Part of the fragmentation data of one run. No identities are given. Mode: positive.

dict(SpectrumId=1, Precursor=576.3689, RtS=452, peak_list=[(576.3678, 999), (574.3820, 12), (573.3496, 21), (549.3298, 9), (547.8598, 10), (547.3619, 11), (541.8676, 14), (541.3596, 38), (540.8610, 63), (540.3581, 117), (491.2839, 9), (389.2449, 9), (375.1951, 13), (277.2222, 9), (255.1582, 14), (233.1787, 13), (175.1369, 37), (131.0752, 48), (117.0961, 31), (115.0804, 10), (109.1045, 9), (103.0809, 17), (103.0435, 13), (81.0370, 10)])

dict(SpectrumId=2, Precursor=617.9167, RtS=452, peak_list=[(616.3403, 324), (615.4121, 440), (614.9086, 244), (614.4062, 656), (613.8981, 229), (592.3964, 204), (591.8987, 265), (591.3956, 539), (585.3881, 269), (584.8833, 488), (584.3875, 721), (579.3277, 244), (540.0007, 238), (487.3258, 162), (463.2513, 227), (445.2639, 166), (405.2116, 473), (347.1701, 318), (313.2029, 181), (233.1781, 402), (186.1293, 206), (175.1357, 589), (157.1258, 206), (157.1071, 208), (131.0753, 589), (117.0942, 999), (115.0801, 202), (108.0896, 185), (87.0495, 383)])

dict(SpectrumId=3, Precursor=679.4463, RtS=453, peak_list=[(679.4454, 999), (677.4521, 50), (677.4138, 49), (676.9382, 22), (676.4277, 47), (530.4297, 19), (465.2691, 24), (389.2579, 17), (349.1900, 29), (331.2150, 17), (313.1988, 21), (298.2529, 38), (297.2430, 23), (281.2418, 21), (280.2355, 122), (279.2329, 128), (262.2281, 21), (261.2282, 28), (177.1718, 17), (175.1354, 18), (159.1222, 17), (137.1405, 27), (131.0731, 17), (123.1241, 20), (117.0962, 52), (95.0900, 27)])

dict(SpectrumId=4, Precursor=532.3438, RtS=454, peak_list=[(532.3423, 999), (529.3330, 12), (497.8352, 25), (497.3324, 68), (497.2907, 10), (496.8347, 218), (496.7782, 17), (496.3312, 383), (496.2238, 8), (496.1454, 12), (461.2645, 9), (447.2982, 12), (403.2345, 8), (389.2515, 8), (385.2227, 8), (331.2142, 9), (313.2075, 11), (259.1413, 17), (255.1609, 8), (230.1235, 19), (201.0972, 11), (174.0953, 10), (132.0767, 14), (131.0759, 59), (117.0974, 11), (103.0793, 13)])

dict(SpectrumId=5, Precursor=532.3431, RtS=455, peak_list=[(532.3417, 999), (519.3162, 12), (505.3343, 17), (497.8371, 27), (497.3348, 106), (496.8350, 225), (496.3316, 418), (496.1822, 8), (487.8373, 9), (461.2846, 8), (447.2924, 19), (403.2369, 13), (385.2173, 12), (345.1970, 10), (327.1852, 13), (273.1748, 9), (259.1450, 10), (230.1201, 15), (201.1004, 22), (194.1129, 11), (175.1385, 10), (173.0878, 8), (131.0744, 57), (103.0809, 9)])

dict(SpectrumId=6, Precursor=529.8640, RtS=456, peak_list=[(505.3366, 34), (497.3365, 165), (496.8325, 404), (496.3316, 999), (467.3098, 31), (403.2271, 39), (389.2484, 55), (385.2124, 36), (345.1935, 29), (230.1184, 51), (223.1363, 28), (175.1366, 54), (174.0942, 38), (131.0749, 144), (117.0926, 28), (103.0808, 44)])

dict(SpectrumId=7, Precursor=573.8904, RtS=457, peak_list=[(572.3292, 191), (549.3345, 213), (547.8705, 309), (547.3613, 617), (540.8690, 185), (540.3574, 361), (491.2923, 297), (487.3177, 206), (447.2911, 204), (433.2438, 483), (389.2563, 316), (375.2029, 187), (357.1814, 185), (253.2144, 260), (235.2075, 172), (186.1272, 294), (175.1384, 324), (161.0869, 269), (135.1200, 187), (131.0758, 176), (117.0957, 999), (103.0441, 213), (99.0839, 195)])

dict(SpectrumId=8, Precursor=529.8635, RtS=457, peak_list=[(497.3344, 140), (496.8349, 489), (496.3322, 999), (447.3008, 40), (389.2510, 47), (341.3058, 35), (259.1414, 49), (194.1140, 38), (175.1324, 39), (131.0753, 228), (117.0979, 76), (103.0825, 53)])

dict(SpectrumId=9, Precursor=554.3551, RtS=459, peak_list=[(554.3556, 999), (526.3627, 15), (525.8560, 37), (525.3535, 59), (518.8463, 12), (518.3444, 10), (505.3005, 10), (487.3319, 7), (447.2559, 17), (429.2883, 7), (389.2505, 10), (389.2162, 21), (331.1728, 9), (313.2767, 21), (313.2023, 11), (233.1808, 8), (175.1365, 22), (145.0896, 15), (131.0732, 12), (117.0965, 31), (117.0586, 7), (99.0840, 8)])

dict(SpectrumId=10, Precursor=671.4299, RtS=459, peak_list=[(671.4292, 999), (667.8938, 17), (667.4377, 17), (636.4227, 46), (635.9229, 202), (635.4206, 203), (327.1848, 17), (279.2355, 42), (277.2268, 18), (259.1338, 19), (247.1543, 23), (193.1179, 27), (189.1172, 27), (175.1352, 17), (131.0745, 124), (117.0954, 57), (103.0800, 54)])

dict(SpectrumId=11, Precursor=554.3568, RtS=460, peak_list=[(554.3560, 999), (552.3474, 6), (526.3555, 15), (525.8552, 37), (525.3478, 54), (521.2642, 7), (518.8347, 14), (517.2947, 7), (505.3157, 11), (448.2645, 7), (447.2591, 21), (389.2556, 10), (389.2143, 23), (371.2105, 8), (331.1808, 16), (314.2816, 7), (313.2743, 22), (313.2035, 10), (175.1368, 15), (145.0912, 12), (131.0765, 9), (117.0956, 16), (117.0597, 12), (87.0504, 7)])

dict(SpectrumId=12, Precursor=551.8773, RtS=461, peak_list=[(550.3169, 317), (526.3536, 221), (525.8527, 710), (525.3517, 999), (518.3511, 189), (505.2960, 512), (458.8051, 224), (447.2655, 450), (389.2554, 179), (389.2043, 261), (371.2393, 207), (331.1712, 268), (313.2731, 382), (281.1550, 186), (175.1376, 466), (145.0915, 277), (131.0751, 275), (117.0969, 463)])

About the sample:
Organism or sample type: Mus musculus
Instrument: impact
This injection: infection phase: post; material: feces; health: healthy; method: LC-MS C18 positive ESI, maXis Impact; extract: 50% methanol; treatment: uninfected control; time: day 49 post-infection; latitude and longitude as deposited: 32.84 N, 117.26 W
MassIVE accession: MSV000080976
